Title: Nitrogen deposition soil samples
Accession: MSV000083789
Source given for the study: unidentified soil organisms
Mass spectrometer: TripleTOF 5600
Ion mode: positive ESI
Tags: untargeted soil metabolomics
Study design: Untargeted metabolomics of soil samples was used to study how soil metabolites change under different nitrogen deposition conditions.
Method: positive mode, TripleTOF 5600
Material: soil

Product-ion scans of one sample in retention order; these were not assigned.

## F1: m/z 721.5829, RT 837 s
m/z (Th);I
721.5908;100.0
705.6388;16.0
704.6383;10.6
705.5892;9.6
668.6068;7.5
395.1779;1.9
385.3174;0.9
704.6736;0.6

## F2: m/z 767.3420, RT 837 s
m/z (Th);I
767.3328;100.0
395.1651;13.1
578.5132;12.8
721.5568;12.5
395.1851;12.3
666.6710;6.9
721.6565;5.9
721.6148;4.8
578.5418;3.2

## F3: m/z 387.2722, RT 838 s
m/z (Th);I
387.2735;100.0
163.0743;2.9
105.0730;1.2

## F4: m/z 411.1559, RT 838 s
m/z (Th);I
353.1176;100.0
217.0194;78.3
353.1354;75.0
80.0527;47.6

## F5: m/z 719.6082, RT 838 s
m/z (Th);I
666.5995;100.0
702.6214;51.0
684.6144;24.3
719.6049;21.0
385.3304;17.5
402.3569;16.3
384.3234;14.3
401.3571;9.4

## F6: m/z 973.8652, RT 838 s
m/z (Th);I
973.8668;100.0
385.3404;12.0
402.3630;9.8
719.6351;7.2
719.5915;5.3
384.3342;3.5
384.3193;2.5
719.3130;1.9
117.0679;1.2
367.2856;0.7
367.3073;0.7

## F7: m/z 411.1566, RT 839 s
m/z (Th);I
411.1561;100.0
217.0196;16.8
353.1322;8.6
394.3356;7.2
80.0520;0.8

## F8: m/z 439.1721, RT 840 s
m/z (Th);I
439.1700;100.0
360.3159;26.3
318.2737;25.9
371.1407;24.3
276.2346;20.9
80.0509;19.6
133.0635;10.9
121.0656;4.2
107.0511;3.9
105.0801;3.9
181.0802;1.7
108.0530;1.3

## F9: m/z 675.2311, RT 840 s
m/z (Th);I
675.2302;100.0
640.5665;21.9
359.3096;13.3
358.3114;13.3
640.5914;12.1
375.3321;6.2
402.3415;2.6
385.3281;2.5
640.6121;2.5
376.3379;1.9
105.0692;1.3

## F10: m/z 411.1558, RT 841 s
m/z (Th);I
411.1532;100.0
217.0195;4.6
217.0139;4.6
80.0480;2.4
111.1160;1.6
80.9483;1.0

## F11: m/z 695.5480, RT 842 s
m/z (Th);I
695.5460;100.0
615.5371;9.1
677.6986;7.8
677.6398;3.5

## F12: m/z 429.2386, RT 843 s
m/z (Th);I
429.2443;100.0
195.0341;17.4
80.0280;4.2
371.1447;3.0
74.0992;2.7
158.9566;2.0
98.9170;1.5

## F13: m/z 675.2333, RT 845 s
m/z (Th);I
675.2350;100.0
640.5790;31.9
658.5890;9.3
376.3360;6.6
385.3246;5.1
358.3088;4.7
402.3542;4.2
384.3359;2.8
105.0694;2.4
397.1906;1.9
402.3347;1.4
359.2955;1.3
335.1228;1.3

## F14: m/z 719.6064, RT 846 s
m/z (Th);I
666.5969;100.0
719.6019;57.7
702.6165;51.7
385.3285;28.1
402.3549;21.8
684.6077;21.8
384.3256;19.4
401.3505;14.9

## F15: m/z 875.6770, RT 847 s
m/z (Th);I
645.6257;100.0
681.6428;92.9
663.6494;30.6
195.0368;21.7
381.3901;18.1
739.5875;13.4
646.6301;10.3
739.5536;7.9
663.6131;7.5
615.5529;5.7
829.5634;5.0
364.3590;4.4
645.5834;4.4

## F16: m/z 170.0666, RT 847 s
m/z (Th);I
68.9844;100.0
86.9943;28.5
110.0090;12.6
66.0216;12.3
84.9590;5.0

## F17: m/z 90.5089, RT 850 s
m/z (Th);I
57.9359;100.0
83.9375;17.7
84.9443;6.6
41.0290;6.0
56.9668;5.9
81.9368;4.3

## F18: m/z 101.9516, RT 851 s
m/z (Th);I
55.9593;100.0
71.9526;88.5
101.9498;39.2
41.0436;33.4
43.0208;32.6
58.0666;15.7
43.0567;9.3
42.0402;6.7
60.9519;6.2
60.0476;6.2
56.9678;6.1
42.0353;4.1

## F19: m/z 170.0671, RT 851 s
m/z (Th);I
68.9845;100.0
86.9943;43.5
96.9372;24.7
66.0211;19.7
110.0117;16.3
84.9621;14.4
129.0423;8.2
72.9451;4.1

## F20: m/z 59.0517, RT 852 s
m/z (Th);I
43.0217;100.0
42.0133;24.0
59.0504;11.0
41.0410;9.2
53.0054;4.4

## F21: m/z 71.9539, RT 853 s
m/z (Th);I
71.9536;100.0
55.9587;94.1
61.9291;38.5

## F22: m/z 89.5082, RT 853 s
m/z (Th);I
81.9386;100.0
55.9369;30.0
72.9392;10.9
71.9321;7.6
68.9951;4.1

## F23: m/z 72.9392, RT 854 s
m/z (Th);I
43.0203;100.0
43.0037;52.8
45.0351;45.9
55.0569;23.8
72.9374;6.9
49.9888;5.7

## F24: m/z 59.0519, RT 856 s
m/z (Th);I
43.0208;100.0
42.0148;10.2
41.0408;5.8
53.0035;4.7
59.0527;4.5

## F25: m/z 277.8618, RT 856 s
m/z (Th);I
172.8607;100.0
218.8665;69.4
128.8742;37.6
162.8375;37.4
111.8712;33.0
144.8633;28.1
127.8901;26.4
72.9412;18.3
115.9468;16.9
192.8443;16.4
56.9450;14.8
144.8733;14.2
129.8898;13.4
112.9062;12.5

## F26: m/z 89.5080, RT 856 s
m/z (Th);I
81.9379;100.0
55.9368;35.6
72.9385;13.2
71.9296;6.9

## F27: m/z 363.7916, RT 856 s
m/z (Th);I
318.7963;100.0
172.8613;64.5
201.8825;51.7
144.8649;47.2
215.7856;45.2
274.8065;44.1
143.8580;43.7
84.9611;29.7
273.7991;27.8
262.0422;20.4
218.0596;16.5
214.9222;16.4
128.8737;15.9
260.7855;13.6

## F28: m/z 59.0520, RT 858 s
m/z (Th);I
43.0216;100.0
59.0531;22.0
42.0192;17.1
44.0280;6.7
41.0423;5.5

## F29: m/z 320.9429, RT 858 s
m/z (Th);I
220.8664;100.0
145.8580;42.9
172.8611;35.1
174.8666;31.9
173.8665;26.8
238.8266;25.5
202.8819;25.3
143.8580;21.3
279.9181;17.0
156.8928;14.3
84.9622;14.0
170.8672;13.3
279.8602;12.7
245.9733;11.9

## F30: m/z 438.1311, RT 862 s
m/z (Th);I
248.9474;100.0
379.0869;81.2
221.9640;79.6
204.9564;59.8
438.1319;54.6
149.0213;47.8
278.0312;34.8
235.0037;32.0
193.9691;30.9
322.0122;28.1
292.0751;22.3
266.9593;17.0
84.9625;16.8
222.8742;15.6
